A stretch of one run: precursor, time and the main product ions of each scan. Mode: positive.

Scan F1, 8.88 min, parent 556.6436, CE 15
536.977;100.0,
533.946;18.4,
536.651;18.1,
513.380;17.0,
199.096;12.5,
542.296;12.2,
271.148;11.8,
543.285;11.8,
311.288;11.4,
477.807;11.1,
477.851;11.1,
216.840;10.3,
287.144;10.3,
327.136;10.3,
411.769;10.3,
537.237;10.0,
537.320;10.0,
200.863;9.6,
294.812;9.6,
556.641;9.6,
298.230;9.2,
302.788;9.2,
461.754;9.2,
287.748;8.9,
359.210;8.9,
528.546;8.5,
146.961;8.1,
420.877;8.1,
464.866;8.1,
147.081;7.8,
410.722;7.8,
449.236;7.4,
524.261;7.4,
237.071;7.0,
332.189;7.0,
344.853;7.0

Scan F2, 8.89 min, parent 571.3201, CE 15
311.292;100.0,
571.320;65.9,
251.043;61.5,
419.222;51.7,
215.129;41.7,
530.796;41.7,
430.681;39.6,
382.759;38.5,
423.169;37.4,
538.810;37.4,
439.225;34.1,
395.053;30.8,
296.875;29.7,
397.674;28.6,
492.299;28.6,
267.748;27.5,
292.827;27.5,
410.303;27.5,
552.327;27.5,
348.720;26.4,
438.466;26.4,
540.399;26.4,
557.295;26.4,
243.118;24.2,
231.825;23.1,
441.270;23.1,
452.415;23.1,
256.810;22.0,
374.724;22.0,
568.307;22.0,
198.920;21.8,
180.103;20.9,
482.260;20.9,
166.975;19.8,
227.199;19.8,
295.191;19.8

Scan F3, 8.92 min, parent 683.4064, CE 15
683.407;100.0,
640.354;0.8,
640.859;0.6,
646.381;0.5

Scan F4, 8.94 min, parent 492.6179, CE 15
451.230;100.0,
140.032;95.6,
348.334;88.8,
379.801;79.9,
430.241;75.5,
240.159;73.3,
449.791;71.1,
419.223;68.9,
363.022;62.2,
344.850;46.6,
368.686;42.2,
479.237;42.2,
196.863;40.0,
423.156;40.0,
478.378;37.8,
431.974;35.5,
176.031;33.3,
259.120;33.3

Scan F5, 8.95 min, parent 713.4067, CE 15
713.404;100.0,
594.832;9.2,
706.575;9.1,
617.869;8.0,
683.906;8.0,
532.788;7.4,
133.087;7.2,
595.347;7.0,
318.147;6.9,
647.883;6.7,
238.888;5.6,
409.712;5.3,
510.602;5.3,
564.925;5.3,
615.180;5.3,
404.722;5.2,
711.423;5.0,
540.314;4.9,
601.734;4.9,
683.402;4.7,
189.128;4.7,
365.108;4.5,
647.871;4.5,
365.846;4.2,
539.287;4.2,
200.864;4.1,
599.142;4.1,
692.241;4.1,
414.083;3.8,
479.287;3.6,
526.425;3.6,
226.842;3.4,
259.119;3.4,
364.796;3.4,
528.117;3.4,
597.568;3.4

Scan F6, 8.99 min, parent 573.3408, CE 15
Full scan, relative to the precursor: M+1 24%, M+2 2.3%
573.341;100.0,
507.274;1.5,
569.849;1.2,
338.312;1.1,
241.277;1.0,
510.519;1.0,
240.858;1.0,
180.900;0.9,
353.183;0.9,
363.297;0.9,
419.221;0.9,
530.297;0.8,
529.815;0.8,
280.141;0.7,
507.315;0.7,
339.767;0.7,
133.130;0.7,
515.674;0.7,
560.871;0.7,
298.251;0.7,
455.463;0.7,
266.916;0.6,
370.824;0.6,
478.680;0.6,
554.849;0.6,
295.935;0.6,
512.384;0.6,
314.683;0.6,
551.493;0.6,
565.554;0.6,
314.719;0.6,
319.894;0.6,
437.234;0.6,
536.616;0.6,
553.627;0.6,
548.277;0.6

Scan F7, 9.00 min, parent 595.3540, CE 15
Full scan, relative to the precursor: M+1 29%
595.355;100.0,
554.108;2.1,
297.221;2.0,
447.254;2.0,
425.937;1.8,
560.309;1.6,
258.956;1.5,
283.255;1.5,
200.865;1.4,
294.730;1.4,
312.825;1.4,
390.084;1.4,
587.153;1.4,
234.898;1.3,
500.738;1.3,
369.081;1.2,
547.627;1.2,
475.651;1.2,
566.548;1.2,
582.662;1.2,
363.175;1.1,
405.832;1.1,
210.150;1.1,
317.898;1.1,
539.281;1.1,
312.882;1.0,
353.364;1.0,
444.398;1.0,
569.000;0.9,
574.254;0.9,
353.183;0.9,
379.163;0.9,
390.852;0.9,
409.111;0.9,
224.914;0.9,
403.765;0.9

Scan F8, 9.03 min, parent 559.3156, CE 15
559.312;100.0,
331.172;49.7,
559.324;44.2,
451.225;38.0,
518.767;37.3,
286.783;27.9,
478.051;27.1,
302.837;24.8,
378.799;24.8,
536.985;23.3,
529.310;21.7,
386.801;20.2,
529.274;20.2,
530.819;20.2,
141.051;18.6,
202.107;17.8,
182.103;17.1,
359.210;16.3,
392.200;16.3,
283.260;15.5,
378.918;15.5,
465.066;15.5,
523.273;15.5,
305.055;14.7,
201.990;14.0,
246.163;14.0,
295.066;13.2,
415.342;13.2,
498.056;13.2,
517.566;13.2,
132.967;12.4,
165.095;12.4,
269.137;12.4,
314.887;12.4,
327.162;12.4,
361.335;12.4

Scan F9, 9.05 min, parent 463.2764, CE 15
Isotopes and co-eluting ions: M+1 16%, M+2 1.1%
463.276;100.0,
271.151;2.3,
207.226;2.0,
284.828;1.7,
215.087;1.5,
435.228;1.4,
240.186;1.4,
415.463;1.3,
242.919;1.2,
388.255;1.2,
318.054;1.2,
137.116;1.2,
293.300;1.2,
177.795;1.1,
357.670;1.1,
174.898;1.1,
331.177;1.1,
111.044;1.0,
375.202;1.0,
381.457;1.0,
451.860;1.0,
134.993;1.0,
216.097;1.0,
346.280;1.0,
419.989;1.0,
139.073;1.0,
218.826;1.0,
352.912;1.0,
433.405;1.0,
199.097;0.9,
307.377;0.9,
376.805;0.9,
347.166;0.9,
349.054;0.9,
411.121;0.9,
149.149;0.9

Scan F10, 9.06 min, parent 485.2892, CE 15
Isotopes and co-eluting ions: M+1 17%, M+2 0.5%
485.290;100.0,
364.089;3.0,
421.928;2.9,
216.200;2.7,
444.246;2.4,
448.450;2.2,
423.294;2.1,
381.776;2.0,
442.937;2.0,
207.056;2.0,
311.123;2.0,
406.862;2.0,
226.043;1.8,
214.840;1.7,
311.062;1.6,
481.238;1.5,
342.129;1.5,
120.971;1.4,
443.248;1.4,
446.208;1.4,
448.424;1.4,
199.096;1.3,
287.150;1.3,
328.201;1.3,
443.281;1.3,
479.246;1.3,
174.186;1.2,
375.993;1.2,
239.808;1.1,
249.811;1.1,
258.776;1.1,
281.127;1.1,
477.292;1.1,
315.176;1.1,
372.840;1.1,
403.189;1.1

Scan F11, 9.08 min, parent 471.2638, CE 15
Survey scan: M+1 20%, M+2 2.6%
200.867;100.0,
373.183;98.6,
268.850;85.2,
215.160;78.4,
122.015;71.7,
231.294;62.7,
260.134;53.8,
228.875;51.6,
280.146;49.3,
332.177;44.8,
441.768;42.6,
289.134;40.3,
231.854;38.1,
228.138;33.6,
394.296;33.6

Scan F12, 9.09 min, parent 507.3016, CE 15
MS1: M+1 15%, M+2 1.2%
507.300;100.0,
381.187;5.9,
184.072;5.4,
243.119;5.1,
163.112;5.0,
287.155;4.8,
104.107;4.3,
155.066;3.6,
464.760;3.6,
185.889;3.3,
218.058;3.3,
176.994;3.0,
371.124;2.9,
491.251;2.9,
423.004;2.8,
126.066;2.5,
369.251;2.5,
440.215;2.5,
237.754;2.4,
271.151;2.4,
303.098;2.4,
351.273;2.4,
365.307;2.4,
435.241;2.4,
244.931;2.1,
369.211;2.1,
123.987;2.0,
166.044;2.0,
346.792;2.0,
227.199;1.9,
343.133;1.9,
429.209;1.9,
191.055;1.8,
226.064;1.8,
393.217;1.8,
243.112;1.1

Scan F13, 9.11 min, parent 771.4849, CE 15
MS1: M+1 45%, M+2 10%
771.485;100.0,
580.404;2.8,
645.357;0.6,
419.227;0.6,
685.367;0.5,
677.911;0.5

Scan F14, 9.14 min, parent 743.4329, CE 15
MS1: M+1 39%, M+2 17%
743.432;100.0,
712.433;7.2,
676.882;5.1,
741.411;3.8,
710.954;3.8,
710.433;3.6,
427.180;3.5,
741.451;3.5,
729.897;3.4,
264.098;3.3,
325.920;3.3,
520.642;3.3,
667.363;3.3,
711.941;3.0,
449.228;2.9,
710.421;2.7,
591.038;2.7,
607.387;2.6,
146.998;2.5,
441.949;2.5,
410.843;2.4,
412.726;2.4,
437.747;2.4,
259.170;2.4,
354.914;2.3,
666.415;2.3,
491.602;2.2,
589.434;2.2,
665.815;2.2,
701.065;2.2,
366.854;2.1,
447.717;2.1,
489.805;2.1,
540.943;2.1,
128.957;2.0,
296.797;2.0

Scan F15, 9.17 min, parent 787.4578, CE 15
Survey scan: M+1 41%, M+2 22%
787.459;100.0,
744.135;10.6,
446.173;7.1,
216.840;7.0,
710.928;6.4,
369.108;4.7,
581.795;4.3,
730.167;4.2,
655.241;4.0,
606.848;3.9,
666.425;3.8,
229.043;3.6,
280.966;3.6,
547.187;3.6,
284.816;3.5,
559.138;3.3,
728.234;3.3,
428.826;3.2,
634.124;3.2,
348.818;3.1,
437.136;3.1,
537.279;3.1,
367.185;2.9,
492.552;2.9,
147.081;2.8,
578.608;2.8,
589.401;2.8,
658.648;2.8,
742.773;2.8,
498.116;2.6,
517.242;2.6,
582.617;2.5,
709.011;2.5,
652.518;2.2,
406.117;2.1,
423.732;2.1

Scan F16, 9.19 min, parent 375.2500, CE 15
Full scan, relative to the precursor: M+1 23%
375.250;100.0,
335.096;3.4,
131.870;3.2,
171.149;2.5,
173.004;2.4,
281.771;2.4,
332.722;2.3,
339.302;2.3,
160.031;2.2,
182.080;2.2,
317.165;2.2,
230.038;2.1,
163.069;2.1,
299.290;2.1,
363.874;2.1,
249.105;2.0,
140.134;2.0,
183.848;1.9,
277.734;1.9,
339.892;1.9,
138.025;1.8,
189.085;1.8,
209.213;1.8,
218.029;1.8,
280.301;1.8,
305.051;1.8,
102.918;1.8,
131.033;1.7,
225.108;1.7,
222.812;1.7,
297.091;1.7,
319.165;1.7,
235.047;1.6,
250.109;1.6,
323.380;1.6,
271.337;1.6

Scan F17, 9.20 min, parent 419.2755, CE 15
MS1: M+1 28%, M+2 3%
419.277;100.0,
182.963;1.7,
191.120;1.6,
400.988;1.6,
392.923;1.4,
355.821;1.4,
357.174;1.2,
293.140;1.1,
330.960;1.1,
348.179;1.1,
219.024;1.0,
362.110;1.0,
275.308;0.9,
171.061;0.9,
191.078;0.9,
376.257;0.9,
182.890;0.8,
333.164;0.8,
378.084;0.8,
378.269;0.8,
155.006;0.7,
216.840;0.7,
238.919;0.7,
250.936;0.7,
347.157;0.7,
267.156;0.7,
294.135;0.7,
323.086;0.7,
292.969;0.7,
253.054;0.7,
345.940;0.7,
387.833;0.7,
390.737;0.7,
313.846;0.6,
199.172;0.6,
347.177;0.6

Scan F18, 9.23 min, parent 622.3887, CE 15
595.360;100.0,
216.840;84.0,
215.094;80.0,
364.983;74.0,
425.684;70.0,
521.844;70.0,
525.027;70.0,
243.180;68.0,
600.636;62.0,
200.864;61.9,
507.802;54.0,
390.297;52.0,
133.088;51.5,
494.941;50.0,
184.891;48.0,
330.807;46.0,
508.092;46.0,
363.189;44.0,
490.391;42.0,
226.955;40.0,
284.812;40.0,
362.093;40.0,
391.186;40.0,
469.734;40.0,
472.962;40.0,
484.761;38.0,
557.283;38.0,
600.657;38.0,
351.175;36.0,
167.037;35.8,
119.033;34.0,
131.052;34.0,
294.805;34.0,
474.408;34.0,
549.135;34.0,
314.893;32.0

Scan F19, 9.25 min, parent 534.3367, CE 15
534.336;100.0,
522.727;16.7,
297.838;5.9,
444.873;5.9,
460.412;5.7,
460.421;5.7,
287.147;5.6,
354.124;5.6,
395.368;4.8,
184.887;4.7,
168.887;4.1,
470.327;4.0,
443.468;3.8,
358.023;3.7,
314.059;3.6,
264.929;3.6,
305.921;3.6,
520.924;3.6,
120.003;3.5,
302.895;3.5,
400.319;3.5,
405.191;3.5,
121.833;3.4,
312.937;3.2,
521.300;3.2,
301.750;3.2,
184.031;3.1,
117.028;3.0,
254.816;3.0,
340.916;3.0,
381.844;3.0,
336.115;2.9,
461.418;2.9,
489.911;2.9,
121.015;2.8,
101.933;2.7

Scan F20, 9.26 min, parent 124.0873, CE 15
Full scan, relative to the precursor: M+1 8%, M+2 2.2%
124.086;100.0

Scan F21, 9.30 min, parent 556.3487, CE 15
200.863;100.0,
144.920;68.4,
512.864;68.4,
284.807;57.9,
337.133;52.6,
263.253;50.0,
546.136;50.0,
233.806;39.5,
362.186;39.5,
382.819;39.5,
540.406;39.5,
112.895;36.8,
314.976;36.8,
384.058;36.8,
522.451;36.8

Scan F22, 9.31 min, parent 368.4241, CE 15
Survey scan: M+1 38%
368.428;100.0,
159.117;21.4,
222.101;20.4,
109.103;16.6,
183.117;15.2,
154.068;13.8,
324.364;13.8,
328.075;12.8,
233.080;12.4,
107.089;10.5,
196.092;9.9,
259.058;9.0,
283.874;8.6,
327.960;8.6,
149.133;8.1,
161.076;8.1,
268.268;8.1,
327.169;8.1,
255.863;8.0,
155.063;7.6,
229.198;7.6,
147.116;6.7,
184.897;6.7,
253.274;6.7

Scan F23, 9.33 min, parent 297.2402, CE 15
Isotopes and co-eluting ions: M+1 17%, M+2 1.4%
297.243;100.0,
175.879;39.5,
249.265;37.9,
248.197;37.6,
189.848;33.7,
208.986;26.6,
178.063;25.3,
257.136;25.3,
192.042;23.3,
256.083;22.7,
100.125;22.0,
129.967;21.3,
174.863;20.7,
113.049;18.1,
190.848;18.1,
246.735;18.1,
290.766;18.1,
150.835;17.5,
146.109;16.7,
209.783;16.2,
131.950;15.6,
216.119;15.6,
255.042;15.6,
103.987;14.9,
140.964;14.9,
157.953;14.9,
226.109;14.9,
247.307;14.9,
248.285;14.9,
213.062;14.9,
136.087;14.3,
148.963;14.3,
155.903;14.3,
194.098;14.3,
224.036;14.3,
242.067;14.3

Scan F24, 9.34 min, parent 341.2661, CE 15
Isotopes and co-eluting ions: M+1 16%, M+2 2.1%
341.266;100.0,
302.145;5.4,
175.124;4.7,
301.068;4.0,
250.040;3.7,
327.896;3.4,
299.160;3.1,
206.165;3.0,
240.231;3.0,
167.913;2.9,
265.271;2.8,
307.268;2.5,
221.967;2.3,
232.002;2.3,
278.101;2.3,
299.174;2.3,
324.129;2.3,
179.087;2.0,
241.236;2.0,
218.142;2.0,
311.078;1.9,
324.935;1.8,
327.285;1.7

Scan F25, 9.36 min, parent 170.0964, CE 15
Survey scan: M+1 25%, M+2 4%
170.099;100.0,
133.064;36.4,
152.059;30.0,
159.106;27.9,
142.053;22.1,
154.066;22.1,
144.084;21.4,
151.056;21.4,
143.082;19.3,
168.083;19.3,
119.987;18.6,
141.040;17.1,
141.068;17.1,
152.010;12.9,
131.071;10.7

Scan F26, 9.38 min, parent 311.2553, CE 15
311.255;100.0,
165.999;56.4,
119.885;43.6,
182.090;41.5,
184.952;39.4,
210.131;38.3,
230.982;36.2,
153.199;35.1,
256.264;34.0,
196.784;33.0,
140.088;31.9,
280.745;31.9,
285.779;31.9,
112.902;30.9,
274.908;30.9,
173.160;29.8,
190.165;27.7,
208.267;27.7,
210.112;27.7,
261.012;27.7,
169.808;25.5,
104.994;24.5,
187.836;24.5,
289.356;24.5,
115.150;24.0,
176.122;22.3,
261.760;22.3,
290.318;22.3,
253.769;22.2,
187.166;21.3,
291.061;21.3,
269.094;21.3,
167.960;20.2,
188.834;20.2,
213.144;20.2,
238.830;20.2

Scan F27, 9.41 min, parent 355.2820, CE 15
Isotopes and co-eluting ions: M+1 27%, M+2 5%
355.282;100.0,
219.073;16.8,
298.321;14.6,
295.807;12.9,
315.189;9.3,
340.287;8.9,
129.111;8.2,
313.212;8.2,
103.071;7.5,
298.003;7.1,
162.001;6.4,
249.740;6.4,
315.232;6.4,
118.089;6.1,
316.197;5.4,
320.857;5.4

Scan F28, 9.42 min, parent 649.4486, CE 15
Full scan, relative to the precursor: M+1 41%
649.441;100.0,
355.067;54.0,
433.232;41.5,
351.092;36.4,
377.088;34.4,
234.806;34.3,
266.947;34.3,
613.223;34.3,
220.831;33.2,
411.444;33.2,
160.952;32.2,
610.321;31.2,
218.917;29.1,
637.817;29.1,
362.926;27.0,
377.082;24.5,
144.929;23.9,
270.911;23.9,
520.726;23.9,
480.783;22.9,
368.867;21.8,
438.937;21.8,
174.895;20.8,
332.766;20.8,
313.116;19.7,
395.020;19.7,
479.652;19.7,
519.745;19.7,
543.518;19.7,
608.309;19.7,
109.039;18.7,
288.171;18.7,
344.229;18.7,
400.980;18.7,
565.188;18.7,
252.876;17.7

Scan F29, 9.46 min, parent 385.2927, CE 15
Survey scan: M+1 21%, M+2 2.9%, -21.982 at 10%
385.293;100.0,
132.984;3.2,
257.751;2.8,
162.894;2.6,
206.000;2.5,
181.123;2.2,
350.820;2.2,
301.230;2.2,
286.027;2.1,
120.064;2.1,
212.081;2.1,
133.103;1.9,
144.986;1.9,
224.793;1.9,
219.015;1.8,
331.777;1.8,
364.946;1.8,
264.076;1.8,
296.904;1.8,
105.917;1.7,
135.873;1.7,
194.240;1.7,
275.125;1.7,
169.014;1.7,
181.954;1.7,
254.247;1.7,
356.023;1.7,
366.262;1.7,
374.289;1.7,
279.160;1.6,
285.131;1.6,
293.972;1.6,
378.959;1.6,
141.878;1.5,
167.009;1.5,
328.257;1.5

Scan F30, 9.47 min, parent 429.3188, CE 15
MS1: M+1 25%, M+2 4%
429.319;100.0,
184.890;7.3,
311.297;7.1,
339.274;4.3,
331.892;4.2,
306.727;3.9,
401.117;3.9,
121.064;3.8,
161.008;3.8,
225.912;3.5,
250.885;3.4,
344.168;3.3,
386.301;3.2,
169.985;3.1,
335.919;3.1,
411.278;3.1,
425.682;3.1,
273.142;2.8,
327.089;2.8,
422.874;2.6,
373.241;2.5,
232.813;2.4,
376.055;2.4,
400.364;2.4,
424.798;2.4,
387.220;2.2,
389.920;2.2,
288.715;2.1,
350.985;2.1,
343.176;2.0,
352.008;2.0,
310.892;1.9,
346.164;1.9,
356.019;1.9,
405.661;1.9,
200.863;1.8

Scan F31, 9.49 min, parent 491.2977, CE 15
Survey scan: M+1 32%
491.297;100.0,
384.332;18.8,
311.130;11.7,
334.280;9.1,
445.778;8.8,
312.134;8.3,
119.967;8.2,
358.240;7.1,
473.150;6.8,
170.940;6.5,
197.000;6.5,
271.084;6.5,
433.932;6.5,
114.894;6.3,
128.955;6.3,
298.794;5.7,
412.151;5.7,
418.369;5.7,
286.837;5.7,
435.168;5.4,
243.085;5.1,
403.984;5.1,
243.123;4.8,
430.105;4.8,
446.140;4.8,
155.038;4.6,
180.909;4.6,
231.997;4.6,
402.332;4.6,
415.757;4.6,
292.808;4.3,
436.061;4.3,
453.181;4.3,
157.068;4.0,
200.860;4.0

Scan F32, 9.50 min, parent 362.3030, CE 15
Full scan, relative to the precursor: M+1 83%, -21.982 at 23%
163.900;100.0,
184.885;100.0,
179.021;94.1,
109.012;76.5,
151.040;76.5,
299.216;58.8,
313.211;58.8,
118.074;55.9,
277.143;52.9,
120.091;52.1,
287.149;50.0,
322.234;47.1,
268.177;44.1,
275.068;44.1

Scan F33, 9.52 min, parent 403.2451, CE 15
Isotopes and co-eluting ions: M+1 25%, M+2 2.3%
403.246;100.0,
260.858;7.6,
396.129;6.3,
316.392;5.7,
393.452;5.4,
302.096;5.3,
131.106;4.8,
395.138;4.7,
214.990;4.3,
251.200;4.3,
297.147;4.3,
365.445;4.3,
285.330;4.2,
320.903;4.2,
330.279;4.2,
376.962;4.2,
160.191;4.2,
260.791;4.0,
389.714;4.0,
111.085;3.9,
309.807;3.9,
337.226;3.9,
130.034;3.8,
208.142;3.8,
234.754;3.8,
264.036;3.8,
277.103;3.8,
216.277;3.7,
252.178;3.7,
377.153;3.7,
248.257;3.6,
279.197;3.6,
288.917;3.6,
110.108;3.5,
123.048;3.5,
131.066;3.5

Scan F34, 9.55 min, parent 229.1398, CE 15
150.106;100.0,
151.044;86.1,
158.071;86.1,
175.135;75.0,
107.063;71.3,
142.085;66.7,
101.964;62.9,
165.054;58.3,
103.055;57.1,
136.112;55.6,
117.058;52.8,
148.109;50.0,
176.063;50.0,
130.065;47.2,
174.130;47.2,
189.112;47.2,
174.096;46.9,
172.090;44.4,
142.052;41.7,
187.121;41.7,
203.074;38.9

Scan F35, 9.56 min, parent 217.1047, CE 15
171.115;100.0,
179.131;100.0,
160.085;86.7,
132.077;83.4,
133.064;83.4,
177.137;83.4,
146.095;76.6,
159.089;73.3,
185.066;73.3,
204.080;73.3,
178.098;63.3,
186.103;56.7,
150.037;53.3,
173.108;53.3,
149.030;50.0

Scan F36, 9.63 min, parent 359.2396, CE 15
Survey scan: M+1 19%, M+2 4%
359.240;100.0,
332.366;9.1,
154.033;7.7,
224.034;7.5,
258.136;7.1,
234.807;6.4,
268.295;6.4,
340.396;5.8,
226.039;5.4,
261.091;5.4,
342.136;5.2,
119.085;5.0,
247.037;4.4,
258.107;4.4,
312.085;4.4,
107.074;4.2,
348.089;3.9,
331.118;3.7,
354.960;3.5,
325.990;3.1,
220.090;2.9

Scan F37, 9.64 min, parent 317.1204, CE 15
317.122;100.0,
184.890;45.8,
290.219;29.6,
303.114;24.4,
271.116;20.7,
261.130;17.7,
278.248;17.0,
214.205;14.1,
285.731;14.1,
289.144;14.1,
217.088;13.3

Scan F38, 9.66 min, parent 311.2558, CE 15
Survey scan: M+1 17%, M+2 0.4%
311.256;100.0,
184.845;10.4,
212.085;8.2,
161.030;7.9,
257.877;7.9,
124.897;7.3,
233.253;7.1,
184.889;7.0,
205.021;7.0,
259.324;7.0,
265.293;7.0,
257.146;6.2,
297.219;6.2,
273.868;6.0,
171.828;5.9,
252.058;5.9,
169.797;5.7,
202.155;5.7,
213.861;5.7,
205.769;5.5,
237.007;5.5,
253.304;5.5,
232.096;5.1,
134.174;4.8,
195.074;4.8,
205.071;4.8,
110.082;4.4,
204.110;4.4,
265.161;4.4,
271.334;4.4,
258.769;4.2,
279.316;4.2,
254.139;4.0,
134.106;3.8,
206.183;3.8,
291.069;3.8

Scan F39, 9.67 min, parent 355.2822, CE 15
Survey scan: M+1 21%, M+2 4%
355.280;100.0,
162.203;11.5,
351.041;5.7,
233.908;4.1,
315.832;4.1,
200.165;3.6,
197.177;3.5,
317.260;3.2,
215.131;3.0,
312.242;3.0,
226.139;2.9,
217.082;2.6,
335.236;2.5,
212.906;2.2,
346.398;2.1,
132.161;1.9,
132.893;1.9,
215.149;1.9,
250.967;1.9,
300.771;1.9,
228.034;1.8,
256.256;1.8

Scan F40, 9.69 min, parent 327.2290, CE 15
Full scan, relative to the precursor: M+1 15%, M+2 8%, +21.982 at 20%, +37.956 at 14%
203.016;100.0,
267.187;66.7,
217.884;57.1,
206.077;54.8,
122.923;52.4,
186.129;52.4,
240.163;52.4,
188.105;50.0,
244.130;47.6,
150.973;45.2,
232.135;45.2,
223.877;42.9,
220.882;40.1,
207.074;38.1,
227.119;38.1,
230.118;38.1,
188.020;35.7

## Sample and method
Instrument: Waters SYNAPT G2-S
